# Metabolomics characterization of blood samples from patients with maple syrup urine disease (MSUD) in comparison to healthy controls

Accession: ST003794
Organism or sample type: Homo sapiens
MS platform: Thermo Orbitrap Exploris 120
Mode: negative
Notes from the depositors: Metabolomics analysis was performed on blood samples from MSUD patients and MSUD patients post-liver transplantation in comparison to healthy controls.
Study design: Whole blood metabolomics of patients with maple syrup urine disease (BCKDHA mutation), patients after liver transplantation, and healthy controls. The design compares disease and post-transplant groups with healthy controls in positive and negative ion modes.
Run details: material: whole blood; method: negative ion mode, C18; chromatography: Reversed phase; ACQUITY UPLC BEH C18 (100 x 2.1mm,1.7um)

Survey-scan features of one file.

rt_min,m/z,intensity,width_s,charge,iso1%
0.01,300.832,3.5e6,1,-,-
0.01,134.864,3.3e6,1,-,-
0.01,288.806,3.0e6,1,-,-
0.01,207.918,2.7e6,1,-,-
0.01,472.759,2.4e6,1,-,-
0.01,196.894,2.3e6,1,-,-
0.01,290.803,1.7e6,1,-,-
0.01,136.862,1.7e6,1,-,-
0.01,144.942,1.6e6,1,-,-
0.01,342.824,1.5e6,1,-,-
0.01,105.935,1.3e6,1,-,-
0.01,87.924,1.2e6,1,-,-
0.01,90.932,9.2e5,1,-,-
0.01,106.943,8.8e5,1,-,-
0.01,320.795,7.7e5,1,-,-
0.01,119.914,6.9e5,1,-,-
0.01,121.950,5.0e5,1,-,-
0.01,315.804,3.3e5,2,-,-
0.01,169.907,3.0e5,1,-,-
0.02,338.859,2.7e6,1,-,-
0.02,231.931,2.1e6,2,-,-
0.02,352.853,1.8e6,1,-,-
0.02,296.839,1.2e6,1,-,-
0.02,104.927,9.2e5,1,-,-
0.02,191.928,8.4e5,1,-,-
0.02,240.911,8.3e5,2,-,-
0.02,96.969,3.6e6,1,-,-
0.02,450.838,1.2e6,1,-,-
0.02,440.810,6.9e5,2,-,-
0.02,221.902,4.9e5,7,-,-
0.02,186.933,3.5e5,3,-,-
0.03,214.879,1.3e6,2,-,-
0.03,185.865,7.7e5,1,-,-
0.03,191.854,1.0e6,1,-,-
0.03,296.743,5.3e5,2,-,-
0.03,158.846,1.7e6,2,-,-
0.04,284.851,5.5e5,3,1,25
0.04,130.983,9.7e5,2,-,-
0.04,259.816,5.4e5,14,-,-
0.04,219.845,3.8e5,22,-,-
0.04,265.851,3.2e5,22,-,-
0.05,215.868,2.9e6,23,-,-
0.05,187.873,1.2e6,23,-,-
0.05,159.859,1.1e6,22,-,-
0.05,125.872,5.2e5,18,-,-
0.05,127.869,3.8e5,13,-,-
0.05,219.862,3.3e5,17,-,-
0.06,157.862,1.7e6,23,-,-
0.06,118.926,1.1e6,2,-,-
0.06,189.870,8.0e5,23,-,-
0.06,280.825,3.2e5,5,-,-
0.07,193.815,2.0e6,22,-,-
0.07,221.851,7.9e5,22,-,-
0.07,223.848,7.3e5,22,1,14
0.07,211.830,4.8e5,8,-,-
0.07,163.846,4.1e5,16,-,-
0.07,198.808,1.0e6,13,-,-
0.07,161.849,4.4e5,19,-,-
0.07,257.856,2.8e5,6,-,-
0.08,579.026,3.9e5,22,-,-
0.08,208.825,3.0e5,5,-,-
0.09,134.894,2.4e6,6,-,-
0.09,173.925,2.1e6,9,-,-
0.09,99.925,1.9e6,3,-,-
0.09,165.894,1.3e6,7,-,-
0.09,203.844,7.8e5,22,-,-
0.09,200.805,4.8e5,17,-,-
0.09,297.733,3.3e5,4,-,-
0.09,114.933,2.9e6,8,-,-
0.09,153.868,2.2e6,7,-,-
0.09,216.853,1.8e6,5,-,-
0.09,155.865,1.4e6,7,-,-
0.09,100.933,1.1e6,7,-,-
0.09,194.905,3.8e5,5,-,-
0.09,164.839,3.8e5,9,-,-
0.09,290.853,3.7e5,6,-,-
0.09,184.915,3.7e5,7,-,-
0.09,212.848,3.6e5,7,-,-
0.09,256.846,2.8e5,5,-,-
0.09,158.975,1.2e6,5,-,-
0.09,132.922,8.5e5,7,-,-
0.09,164.897,4.1e5,6,-,-
0.09,217.854,4.1e5,5,-,-
0.09,197.759,3.2e5,2,-,-
0.09,231.909,3.0e5,6,-,-
0.09,182.900,2.8e5,5,-,-
0.10,163.897,3.6e6,8,-,-
0.10,144.922,1.4e6,8,-,-
0.10,174.886,7.6e5,8,-,-
0.10,136.891,7.4e5,8,-,-
0.10,119.906,4.9e5,7,-,-
0.10,261.851,3.8e5,6,-,-
0.10,174.925,3.0e5,4,-,-
0.10,118.926,1.8e6,3,-,-
0.10,99.925,1.8e6,6,-,-
0.10,220.880,9.5e5,7,1,24
0.10,197.858,4.4e5,7,-,-
0.10,210.851,4.3e5,7,-,-
0.10,174.874,3.5e5,7,-,-
0.10,135.894,3.4e5,6,-,-
0.10,136.894,3.1e5,6,-,-
0.11,230.908,1.2e6,6,-,-
0.11,118.932,5.8e5,7,-,-
0.11,241.793,3.6e5,6,-,-
0.11,225.897,9.1e5,22,-,-
0.13,118.926,1.6e6,2,-,-
0.13,197.902,9.9e5,23,-,-
0.13,441.680,4.9e5,11,-,-
0.13,225.845,3.3e5,17,-,-
0.13,207.931,2.2e6,20,-,-
0.13,443.677,3.9e5,12,-,-
0.13,116.903,6.9e5,3,-,-
0.14,235.926,1.1e6,21,-,-
0.15,96.969,1.1e6,3,-,-
0.15,197.755,3.6e5,5,-,-
0.15,195.758,3.1e5,3,-,-
0.15,130.983,1.2e6,6,-,-
0.15,122.951,3.0e5,15,-,-
0.15,439.683,5.0e5,10,-,-
0.15,274.956,3.0e5,14,-,-
0.16,80.974,1.6e6,8,-,-
0.16,227.894,3.0e5,20,-,-
0.16,116.904,5.0e5,2,-,-
0.17,199.899,3.8e5,22,-,-
0.18,116.921,4.2e5,9,-,-
0.19,91.018,6.5e5,2,-,-
0.19,116.950,4.0e5,2,-,-
0.19,197.858,3.3e5,3,-,-
0.21,96.969,1.1e6,3,-,-
0.21,116.951,3.3e5,2,-,-
0.22,197.860,3.2e5,2,-,-
0.22,102.956,1.4e6,19,-,-
0.23,116.905,3.2e5,5,-,-
0.23,130.086,1.2e6,4,-,-
0.24,96.969,1.2e6,5,-,-
0.25,118.926,5.4e5,1,-,-
0.27,166.924,3.7e5,21,-,-
0.27,119.946,3.1e5,15,-,-
0.27,118.926,5.0e5,3,-,-
0.28,130.888,6.6e5,18,-,-
0.29,92.927,1.4e6,16,-,-
0.29,80.974,1.4e6,2,-,-
0.29,90.986,5.9e5,4,-,-
0.30,130.086,1.2e6,12,-,-
0.31,117.928,1.9e6,4,-,-
0.31,80.974,1.3e6,2,-,-
0.31,130.983,8.3e5,2,-,-
0.32,174.955,1.9e6,21,-,-
0.32,94.924,1.0e6,20,-,-
0.32,178.977,6.4e5,21,-,-
0.32,164.926,1.0e6,21,-,-
0.33,198.936,3.0e5,22,-,-
0.33,114.933,8.1e5,5,-,-
0.33,118.926,4.8e5,6,-,-
0.34,80.974,1.5e6,3,-,-
0.35,154.898,4.0e5,20,-,-
0.35,155.910,2.9e5,20,-,-
0.35,92.927,1.3e6,3,-,-
0.37,130.888,7.5e5,4,1,13
0.37,128.891,7.2e5,16,-,-
0.38,288.936,3.1e5,4,-,-
0.38,130.983,2.7e6,1,-,-
0.38,197.756,3.3e5,2,-,-
0.38,244.869,4.6e5,2,1,26
0.38,265.877,3.1e5,3,-,-
0.38,89.008,2.9e5,3,-,-
0.39,255.822,1.6e6,3,-,-
0.39,257.819,1.4e6,4,-,-
0.39,175.968,1.1e6,3,-,-
0.39,110.925,8.1e5,3,-,-
0.39,142.914,7.4e5,3,-,-
0.39,230.908,6.9e5,2,-,-
0.39,378.907,6.7e5,1,1,40
0.39,165.939,6.6e5,2,-,-
0.39,275.906,5.8e5,2,1,13
0.39,164.934,5.8e5,2,1,15
0.39,377.911,4.6e5,1,-,-
0.39,368.878,4.6e5,1,1,28
0.39,242.872,4.0e5,2,-,-
0.39,366.881,3.8e5,1,1,41
0.39,304.909,3.0e5,2,-,-
0.39,252.901,3.3e6,2,1,27
0.39,217.865,2.0e6,23,-,-
0.39,149.950,1.7e6,3,1,11
0.39,120.954,1.7e6,3,1,12
0.39,386.939,1.6e6,1,-,-
0.39,256.895,1.0e6,2,1,12
0.39,376.910,9.9e5,1,-,-
0.39,289.949,9.9e5,1,1,25
0.39,279.920,8.8e5,1,1,27
0.39,266.925,7.1e5,2,-,-
0.39,387.940,6.8e5,2,-,-
0.39,234.935,6.7e5,2,1,25
0.39,388.936,6.3e5,2,1,32
0.39,152.943,6.3e5,3,-,-
0.39,246.960,5.0e5,2,-,-
0.39,92.959,3.7e5,2,-,-
0.39,104.959,3.7e5,2,-,-
0.39,181.838,3.6e5,2,-,-
0.40,170.832,3.1e6,1,-,-
